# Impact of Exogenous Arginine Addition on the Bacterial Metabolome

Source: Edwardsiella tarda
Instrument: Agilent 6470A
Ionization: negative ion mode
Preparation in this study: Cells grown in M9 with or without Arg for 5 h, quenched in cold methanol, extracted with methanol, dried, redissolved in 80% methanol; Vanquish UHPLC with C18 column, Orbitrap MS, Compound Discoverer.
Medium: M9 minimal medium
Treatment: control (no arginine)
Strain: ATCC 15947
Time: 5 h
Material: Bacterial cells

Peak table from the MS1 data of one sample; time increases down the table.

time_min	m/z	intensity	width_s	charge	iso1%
8.51	100.282	1.2e6	3	-	-
8.51	114.061	1.0e6	5	-	-
8.51	112.820	9.1e5	4	-	-
8.51	225.383	9.0e5	4	-	-
8.51	113.186	6.6e5	3	-	-
8.51	538.276	6.5e5	5	-	-
8.52	906.512	4.1e6	4	1	49
8.52	468.272	1.6e6	5	-	-
8.52	1348.769	9.5e5	3	1	89
8.52	447.648	7.8e5	4	-	-
8.53	447.417	5.5e6	2	-	-
8.53	465.279	8.7e5	11	-	-
8.53	494.288	7.3e5	4	-	-
8.53	447.433	2.5e6	4	-	-
8.53	965.486	1.4e6	4	-	-
8.53	506.287	1.4e6	4	-	-
8.53	991.503	1.3e6	3	1	57
8.53	535.240	1.2e6	4	-	-
8.53	450.886	9.2e5	4	-	-
8.53	1063.586	8.8e5	4	-	-
8.53	449.632	8.1e5	4	-	-
8.54	520.253	2.8e6	4	-	-
8.54	543.320	2.0e6	4	1	36
8.54	509.224	7.7e5	5	-	-
8.54	112.970	6.7e5	17	-	-
8.55	523.228	3.9e6	4	1	25
8.55	494.237	6.9e5	4	-	-
8.55	482.203	6.0e5	5	-	-
8.56	560.221	3.5e6	6	1	23
8.56	233.157	1.5e6	5	-	-
8.56	269.212	9.7e5	5	-	-
8.56	680.302	8.4e5	3	-	-
8.56	544.264	8.3e5	5	-	-
8.56	271.227	7.9e5	5	-	-
8.56	506.251	7.1e5	8	-	-
8.56	503.288	6.7e5	4	-	-
8.56	496.268	6.4e5	5	-	-
8.56	520.301	5.8e5	4	-	-
8.57	241.216	2.5e6	4	-	-
8.57	299.258	1.9e6	6	1	21
8.57	569.335	1.4e6	5	1	31
8.57	552.294	7.9e5	6	1	29
8.57	239.201	7.7e5	4	-	-
8.57	377.161	6.8e5	4	-	-
8.57	696.196	6.7e5	5	-	-
8.57	144.990	6.0e5	13	-	-
8.58	582.304	4.9e6	5	1	31
8.58	435.258	2.5e6	2	1	24
8.58	569.273	8.9e5	6	-	-
8.58	267.157	6.9e5	3	-	-
8.58	102.955	6.4e5	5	-	-
8.59	116.919	5.4e6	9	-	-
8.59	144.922	2.5e6	7	-	-
8.59	129.974	1.7e6	7	-	-
8.59	198.931	1.5e6	6	-	-
8.59	588.897	1.2e6	9	-	-
8.59	485.263	7.7e5	9	-	-
8.59	221.946	7.4e5	6	-	-
8.59	510.282	5.6e5	5	-	-
8.59	566.310	5.6e5	5	1	41
8.60	384.934	4.6e6	7	1	9
8.60	242.943	3.2e6	5	-	-
8.60	452.921	3.1e6	8	-	-
8.60	520.909	2.1e6	8	-	-
8.60	310.930	1.7e6	6	-	-
8.60	378.918	1.6e6	6	-	-
8.60	226.965	1.2e6	5	-	-
8.60	160.975	1.1e6	6	-	-
8.60	446.906	8.7e5	8	-	-
8.60	514.891	7.6e5	8	-	-
8.60	483.235	7.4e5	6	-	-
8.60	656.885	6.2e5	8	-	-
8.60	554.272	6.0e5	6	-	-
8.61	449.191	2.5e6	4	-	-
8.61	158.977	1.6e6	6	-	-
8.61	379.155	1.1e6	4	-	-
8.61	178.962	8.2e5	6	-	-
8.62	152.995	4.6e6	5	-	-
8.63	522.282	2.9e6	5	1	25
8.63	507.283	1.7e6	4	1	29
8.63	421.236	1.5e6	10	-	-
8.63	790.201	9.6e5	3	-	-
8.63	451.453	7.4e5	3	-	-
8.63	436.255	7.0e5	6	-	-
8.63	475.261	6.6e5	4	-	-
8.63	298.942	5.8e5	11	-	-
8.63	545.273	5.6e5	6	-	-
8.64	654.225	4.4e6	8	1	24
8.65	722.213	1.8e6	10	1	29
8.65	520.268	1.7e6	7	-	-
8.65	279.163	1.4e6	5	-	-
8.65	580.221	9.6e5	4	-	-
8.65	604.197	8.8e5	3	-	-
8.65	129.562	6.4e5	4	-	-
8.65	130.970	5.6e5	6	-	-
8.65	875.516	3.6e6	7	-	-
8.65	832.474	3.1e6	9	-	-
8.65	508.219	2.2e6	4	-	-
8.65	535.241	1.6e6	8	-	-
8.65	565.288	9.3e5	3	-	-
8.65	1059.492	8.8e5	3	-	-
8.65	510.217	7.6e5	4	-	-
8.65	1396.765	6.4e5	6	1	84
8.65	115.942	6.3e5	21	-	-
8.66	992.506	1.1e6	6	-	-
8.68	924.518	5.2e6	7	-	-
8.68	448.413	2.3e6	4	-	-
8.68	1374.785	2.1e6	5	1	84
8.68	515.289	1.4e6	3	-	-
8.68	762.438	8.5e5	5	-	-
8.68	196.037	5.3e6	5	-	-
8.68	451.312	4.3e6	5	-	-
8.68	449.635	2.1e6	4	-	-
8.68	572.298	1.2e6	3	-	-
8.68	136.890	9.6e5	4	-	-
8.68	225.390	8.2e5	5	-	-
8.68	100.394	6.5e5	4	-	-
8.68	877.523	6.3e5	3	-	-
8.68	140.010	6.2e5	6	-	-
8.68	313.174	6.2e5	10	-	-
8.69	112.819	3.9e6	5	-	-
8.69	100.282	2.7e6	4	-	-
8.69	548.194	2.2e6	5	-	-
8.69	225.383	2.0e6	4	-	-
8.69	214.048	1.9e6	7	-	-
8.69	113.067	1.4e6	5	-	-
8.70	508.267	5.1e6	6	1	24
8.70	889.532	3.0e6	4	1	49
8.70	241.216	2.0e6	5	-	-
8.70	447.648	1.2e6	4	-	-
8.70	902.023	1.1e6	4	-	-
8.70	901.024	9.9e5	4	-	-
8.70	649.277	9.1e5	4	-	-
8.70	239.201	8.8e5	7	-	-
8.70	225.640	6.7e5	3	-	-
8.70	451.437	4.6e6	4	-	-
8.70	454.145	2.1e6	6	-	-
8.70	225.634	1.0e6	4	-	-
8.71	421.225	4.7e6	4	1	29
8.71	134.893	2.3e6	5	-	-
8.71	249.149	1.7e6	3	-	-
8.71	224.838	1.6e6	5	-	-
8.71	925.522	1.5e6	6	-	-
8.71	450.885	1.5e6	4	-	-
8.71	116.344	1.4e6	2	-	-
8.71	462.263	1.1e6	8	-	-
8.71	598.314	8.8e5	2	-	-
8.71	113.069	8.3e5	5	-	-
8.72	524.298	5.4e6	5	1	31
8.72	536.263	5.2e6	4	1	34
8.72	492.270	3.2e6	5	1	35
8.72	833.478	1.5e6	9	-	-
8.72	484.426	1.4e6	1	-	-
8.72	1384.798	8.5e5	2	-	-
8.72	227.032	7.2e5	4	-	-
8.72	481.055	5.2e6	5	-	-
8.72	906.512	4.7e6	3	1	55
8.72	450.331	4.5e6	6	-	-
8.72	494.290	2.4e6	5	-	-
8.72	478.123	1.5e6	4	-	-
8.72	581.183	1.3e6	4	-	-
8.72	510.243	7.0e5	1	-	-
8.72	117.924	6.9e5	24	-	-
8.72	114.061	6.6e5	4	-	-
8.72	116.930	6.4e5	11	-	-
8.73	120.317	5.4e6	4	-	-
8.73	113.810	3.2e6	4	-	-
8.73	120.565	2.9e6	4	-	-
8.73	275.168	2.1e6	5	-	-
8.73	991.502	2.0e6	7	-	-
8.73	954.510	1.9e6	3	1	57
8.73	506.288	1.5e6	4	-	-
8.73	603.341	1.3e6	4	-	-
8.73	113.812	1.3e6	6	-	-
8.73	120.568	1.2e6	5	-	-
8.73	112.820	1.2e6	4	-	-
8.74	479.240	1.3e6	4	-	-
8.74	1297.759	1.2e6	3	1	71
8.74	105.350	7.5e5	3	-	-
8.74	245.042	5.9e5	3	-	-
8.74	120.815	5.6e5	3	-	-
8.75	482.278	5.2e6	4	-	-
8.75	451.295	3.4e6	3	-	-
8.75	523.229	1.9e6	4	-	-
8.75	419.221	1.7e6	8	-	-
8.75	224.842	1.3e6	10	-	-
8.76	509.252	2.8e6	5	-	-
8.76	392.895	2.8e6	7	-	-
8.76	617.230	8.6e5	3	-	-
8.76	851.469	8.2e5	3	-	-
8.77	877.486	3.9e6	3	1	46
8.77	899.467	1.5e6	5	-	-
8.77	105.350	1.4e6	2	-	-
8.77	936.459	1.4e6	3	-	-
8.77	569.274	1.0e6	3	-	-
8.77	115.896	6.3e5	26	-	-
8.77	396.248	3.5e6	4	-	-
8.77	394.701	1.9e6	8	-	-
8.77	820.476	1.6e6	8	-	-
8.77	569.335	1.4e6	4	-	-
